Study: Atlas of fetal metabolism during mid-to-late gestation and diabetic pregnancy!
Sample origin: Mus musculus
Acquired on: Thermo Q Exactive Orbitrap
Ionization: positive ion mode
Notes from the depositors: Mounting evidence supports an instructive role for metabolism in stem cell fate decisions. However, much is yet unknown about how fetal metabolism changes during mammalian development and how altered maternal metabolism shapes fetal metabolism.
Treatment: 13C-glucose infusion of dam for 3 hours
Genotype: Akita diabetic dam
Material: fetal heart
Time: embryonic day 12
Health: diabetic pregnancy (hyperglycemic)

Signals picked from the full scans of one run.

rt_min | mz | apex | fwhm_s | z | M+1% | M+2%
0.29 | 79.0295 | 4.6e3 | 24 | - | - | -
0.35 | 212.1245 | 3.7e4 | 14 | - | - | -
0.35 | 234.0667 | 6.5e3 | 27 | - | - | -
0.40 | 126.0523 | 4.8e3 | 34 | - | - | -
0.46 | 234.1179 | 6.6e3 | 30 | - | - | -
0.46 | 97.9915 | 4.8e3 | 41 | - | - | -
0.51 | 212.0526 | 2.8e4 | 44 | - | - | -
0.51 | 424.0220 | 6.1e3 | 61 | - | - | -
0.57 | 194.1285 | 4.6e3 | 44 | - | - | -
0.57 | 136.1117 | 4.1e3 | 17 | - | - | -
0.63 | 171.1201 | 6.9e3 | 20 | - | - | -
0.63 | 421.3200 | 6.0e3 | 41 | - | - | -
0.63 | 283.1018 | 5.0e3 | 51 | - | - | -
0.63 | 141.0505 | 4.5e3 | 17 | - | - | -
0.63 | 155.0697 | 4.4e3 | 24 | - | - | -
0.63 | 104.0742 | 4.4e3 | 24 | - | - | -
0.63 | 111.0805 | 4.4e3 | 31 | - | - | -
0.68 | 249.1953 | 5.9e3 | 41 | - | - | -
0.68 | 143.0699 | 4.8e3 | 44 | - | - | -
0.68 | 215.1382 | 4.5e3 | 27 | - | - | -
0.74 | 212.1263 | 5.8e4 | 24 | - | - | -
0.74 | 181.1329 | 5.1e3 | 20 | - | - | -
0.74 | 324.1428 | 4.3e3 | 27 | - | - | -
0.74 | 138.0546 | 3.9e3 | 24 | - | - | -
0.80 | 258.0539 | 5.4e3 | 64 | - | - | -
0.80 | 278.0831 | 4.7e3 | 34 | - | - | -
0.80 | 486.2793 | 4.3e3 | 37 | - | - | -
0.86 | 190.1161 | 5.4e3 | 47 | - | - | -
0.86 | 416.0262 | 4.4e3 | 41 | - | - | -
0.86 | 312.0243 | 4.3e3 | 54 | - | - | -
0.86 | 192.1590 | 4.3e3 | 41 | - | - | -
0.91 | 234.9172 | 5.2e3 | 61 | - | - | -
0.91 | 156.1379 | 4.8e3 | 17 | - | - | -
0.91 | 203.9552 | 4.5e3 | 27 | - | - | -
0.91 | 268.1534 | 4.4e3 | 34 | - | - | -
0.91 | 166.0494 | 4.0e3 | 20 | - | - | -
0.91 | 354.0346 | 3.8e3 | 20 | - | - | -
0.97 | 212.0120 | 5.0e4 | 24 | - | - | -
0.97 | 212.1791 | 3.1e4 | 47 | - | - | -
0.97 | 154.9898 | 9.9e3 | 57 | - | - | -
0.97 | 171.1199 | 7.7e3 | 20 | - | - | -
0.97 | 171.0530 | 6.6e3 | 27 | - | - | -
1.02 | 212.1342 | 1.4e4 | 41 | - | - | -
1.02 | 104.0742 | 5.5e3 | 17 | - | - | -
1.02 | 149.0593 | 5.3e3 | 54 | - | - | -
1.02 | 224.0908 | 4.7e3 | 27 | - | - | -
1.02 | 206.1018 | 4.5e3 | 34 | - | - | -
1.02 | 456.0187 | 4.1e3 | 34 | - | - | -
1.08 | 212.1748 | 4.1e4 | 27 | - | - | -
1.08 | 212.0709 | 1.7e4 | 24 | - | - | -
1.08 | 551.1268 | 6.3e3 | 47 | - | - | -
1.08 | 211.0960 | 4.6e3 | 47 | - | - | -
1.08 | 225.1953 | 4.1e3 | 30 | - | - | -
1.14 | 171.1718 | 6.9e3 | 27 | - | - | -
1.14 | 118.1003 | 5.3e3 | 30 | - | - | -
1.19 | 212.1259 | 6.1e4 | 14 | 1 | 9 | -
1.19 | 212.0581 | 5.4e4 | 17 | - | - | -
1.77 | 211.1323 | 2.2e5 | 22 | - | - | -
1.82 | 245.1853 | 2.2e5 | 23 | - | - | -
1.91 | 240.1587 | 1.9e5 | 17 | - | - | -
1.91 | 453.4034 | 1.8e5 | 26 | - | - | -
2.05 | 304.2107 | 1.9e5 | 30 | - | - | -
2.05 | 271.2259 | 1.1e5 | 21 | - | - | -
2.05 | 509.2775 | 1.1e5 | 36 | - | - | -
2.10 | 206.1382 | 1.8e5 | 27 | - | - | -
2.10 | 79.0216 | 9.5e4 | 633 | - | - | -
2.15 | 311.3046 | 1.1e5 | 49 | - | - | -
2.15 | 382.2994 | 1.1e5 | 52 | - | - | -
2.15 | 174.0546 | 6.9e4 | 27 | - | - | -
2.20 | 197.0931 | 2.2e5 | 33 | - | - | -
2.20 | 162.1121 | 1.4e5 | 46 | - | - | -
2.20 | 460.2805 | 1.2e5 | 18 | - | - | -
2.20 | 144.1015 | 1.1e5 | 46 | - | - | -
2.20 | 441.1504 | 9.3e4 | 18 | - | - | -
2.25 | 204.1224 | 1.7e5 | 73 | - | - | -
2.25 | 100.0759 | 1.6e5 | 30 | - | - | -
2.25 | 194.1170 | 1.5e5 | 73 | - | - | -
2.25 | 234.1329 | 1.3e5 | 62 | - | - | -
2.25 | 210.1094 | 1.2e5 | 49 | - | - | -
2.30 | 146.0718 | 1.6e5 | 55 | - | - | -
2.30 | 86.0604 | 9.0e4 | 84 | - | - | -
2.30 | 245.1354 | 7.0e4 | 31 | - | - | -
2.30 | 136.0212 | 6.9e4 | 87 | - | - | -
2.30 | 257.1486 | 6.9e4 | 140 | - | - | -
2.30 | 198.0211 | 5.8e4 | 12 | - | - | -
2.35 | 296.0977 | 2.1e5 | 43 | - | - | -
2.35 | 218.1744 | 1.6e5 | 37 | - | - | -
2.35 | 192.0684 | 9.4e4 | 46 | - | - | -
2.35 | 132.1017 | 9.2e4 | 34 | - | - | -
2.35 | 290.1951 | 6.2e4 | 15 | - | - | -
2.45 | 272.2941 | 1.5e5 | 49 | - | - | -
2.45 | 240.1430 | 1.3e5 | 46 | - | - | -
2.45 | 120.0655 | 1.1e5 | 31 | - | - | -
2.45 | 353.2651 | 8.0e4 | 46 | - | - | -
2.45 | 111.0805 | 3.7e4 | 34 | - | - | -
2.45 | 452.3830 | 3.4e4 | 25 | - | - | -
2.50 | 235.0797 | 8.5e4 | 162 | - | - | -
2.50 | 123.0696 | 4.6e4 | 28 | - | - | -
2.50 | 157.0855 | 4.3e4 | 44 | - | - | -
2.50 | 591.3617 | 4.1e4 | 25 | - | - | -
